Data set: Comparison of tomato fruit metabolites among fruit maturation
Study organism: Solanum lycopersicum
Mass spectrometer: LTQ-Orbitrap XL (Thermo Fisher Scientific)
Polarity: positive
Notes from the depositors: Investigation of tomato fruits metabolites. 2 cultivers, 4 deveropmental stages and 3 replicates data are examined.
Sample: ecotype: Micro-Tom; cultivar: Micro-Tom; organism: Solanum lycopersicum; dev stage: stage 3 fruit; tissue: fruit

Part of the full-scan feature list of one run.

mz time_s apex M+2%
841.240 878 6.0e4 -
225.149 878 4.5e4 -
644.219 879 2.1e5 -
179.183 879 7.7e4 -
455.191 879 5.0e4 -
473.202 881 1.3e5 -
643.272 881 8.5e4 -
465.139 881 7.2e4 -
742.212 882 1.9e5 -
479.202 882 8.7e4 -
170.670 882 4.6e4 -
302.232 885 6.8e4 -
470.159 885 6.8e4 -
259.083 885 4.4e4 -
317.243 885 4.3e4 -
248.113 887 1.6e5 -
204.105 887 9.6e4 -
700.281 889 8.6e4 -
492.244 889 5.1e4 -
354.176 895 1.3e5 -
728.297 895 4.4e4 -
482.259 897 1.7e5 -
447.222 897 1.3e5 -
465.233 897 9.6e4 -
539.766 897 7.2e4 -
540.016 899 5.8e4 -
679.187 899 4.6e4 -
510.218 900 4.8e4 -
657.251 902 6.5e4 -
462.176 904 1.2e5 -
282.112 904 7.4e4 -
598.270 906 2.5e5 -
465.280 907 1.1e5 -
294.134 907 4.6e4 -
700.281 909 7.2e4 -
446.238 909 4.3e4 -
111.044 911 6.5e4 -
249.148 911 6.2e4 -
207.138 913 1.9e5 -
527.121 913 9.2e4 -
962.423 913 6.8e4 -
401.217 913 6.3e4 -
495.183 913 6.3e4 -
249.060 913 6.1e4 -
518.259 913 5.3e4 -
526.113 913 5.0e4 -
225.148 915 3.9e5 -
455.191 915 3.7e5 -
437.180 915 1.0e5 -
419.170 915 5.4e4 -
256.078 915 4.9e4 -
905.256 916 4.7e4 -
414.233 918 9.5e4 -
199.096 920 2.4e5 -
181.086 920 9.6e4 -
459.216 920 8.0e4 -
163.075 920 5.3e4 -
198.805 920 4.5e4 -
343.139 920 4.5e4 -
214.180 921 3.0e5 -
304.248 921 4.9e4 -
484.200 923 5.1e4 -
212.164 924 5.8e4 -
581.188 926 9.5e4 -
291.090 926 5.6e4 -
188.071 926 5.1e4 -
291.106 926 4.3e4 -
273.087 927 3.7e5 -
308.124 927 1.9e5 -
126.055 927 1.1e5 -
245.092 929 1.7e5 -
130.065 929 4.8e4 -
303.050 930 1.2e5 -
630.277 930 9.2e4 -
163.133 932 9.2e4 -
443.185 932 4.3e4 -
482.260 932 4.2e4 -
295.092 932 4.2e4 -
435.128 933 7.2e4 -
730.292 935 1.4e5 -
760.302 935 9.5e4 -
684.186 935 7.8e4 -
455.191 936 1.0e5 -
207.138 936 9.3e4 -
338.196 938 6.8e4 -
866.290 938 4.9e4 -
320.185 940 1.3e5 18
414.233 940 1.1e5 -
153.018 940 1.1e5 -
520.333 940 5.3e4 -
364.197 943 1.2e5 -
642.149 943 9.0e4 -
167.107 943 6.0e4 -
185.117 943 5.8e4 -
347.170 943 5.7e4 -
598.271 945 2.0e5 -
399.140 946 2.4e5 -
153.018 946 1.3e5 -
371.206 946 1.1e5 -
382.113 946 4.2e4 -
224.055 949 1.3e5 -
378.176 949 1.2e5 -
605.270 949 4.6e4 -
122.027 951 2.8e5 -
787.184 951 6.1e4 -
464.249 954 5.0e4 -
227.128 955 9.4e4 -
452.249 955 4.7e4 -
245.138 957 9.6e4 -
642.277 957 9.1e4 -
540.244 959 1.2e5 -
424.218 959 1.2e5 -
219.102 959 9.6e4 -
523.217 959 6.2e4 -
261.171 959 5.8e4 -
237.112 960 5.9e4 -
679.187 962 3.9e5 6
492.186 962 1.0e5 -
312.123 962 6.7e4 -
596.291 964 1.0e5 -
351.715 964 4.9e4 -
231.050 964 4.3e4 -
451.117 965 1.2e5 -
434.202 965 8.3e4 -
380.191 965 6.2e4 -
319.139 965 5.8e4 -
348.274 965 5.5e4 -
584.234 965 4.5e4 -
745.304 965 4.3e4 -
206.045 967 8.7e4 -
413.217 967 7.9e4 -
430.243 967 4.9e4 -
218.081 968 1.2e5 -
251.164 968 4.1e4 -
841.240 970 1.2e5 11
360.108 972 5.1e4 -
468.244 975 6.3e4 -
240.159 975 6.2e4 -
550.177 976 1.2e5 -
748.878 976 4.7e4 -
432.186 976 4.6e4 -
414.233 978 2.5e5 -
191.183 978 7.5e4 -
738.281 981 8.1e4 -
462.176 981 5.7e4 -
468.205 981 5.0e4 -
458.275 981 4.2e4 -
334.165 983 6.4e4 -
362.217 983 4.6e4 -
566.244 985 1.4e5 -
352.175 985 9.2e4 -
364.233 985 4.9e4 -
661.176 985 4.2e4 -
534.262 986 1.7e5 -
380.191 986 9.5e4 -
201.112 986 5.8e4 -
702.297 986 5.3e4 -
510.218 986 4.5e4 -
198.809 986 4.3e4 -
352.233 988 4.6e4 -
451.123 990 1.6e5 -
689.335 990 1.3e5 -
289.071 990 4.9e4 -
506.223 991 3.5e5 -
446.181 991 2.3e5 -
435.128 995 8.0e4 -
765.185 995 4.4e4 -
399.065 995 4.2e4 -
597.181 996 2.2e5 -
303.050 996 1.8e5 -
400.244 996 5.5e4 -
268.196 998 6.7e4 -
465.103 998 5.3e4 -
540.947 998 5.0e4 -
564.359 998 4.8e4 -
743.179 998 4.6e4 -
391.078 998 4.2e4 -
250.191 999 1.5e5 -
273.076 999 9.3e4 -
557.132 999 5.7e4 -
269.199 1001 5.9e4 -
229.122 1001 5.6e4 -
472.254 1003 1.2e5 -
449.178 1003 7.6e4 -
424.218 1003 5.8e4 -
371.206 1004 2.4e5 -
550.286 1004 1.3e5 -
209.154 1004 9.8e4 -
465.152 1004 4.6e4 -
694.234 1004 4.5e4 -
296.270 1006 2.9e5 -
140.125 1006 1.1e5 -
303.090 1006 1.0e5 -
151.112 1006 9.0e4 -
149.140 1006 8.7e4 -
146.165 1006 8.6e4 -
535.275 1006 5.6e4 -
426.233 1006 5.2e4 -
788.297 1007 7.6e4 -
540.244 1009 7.1e4 -
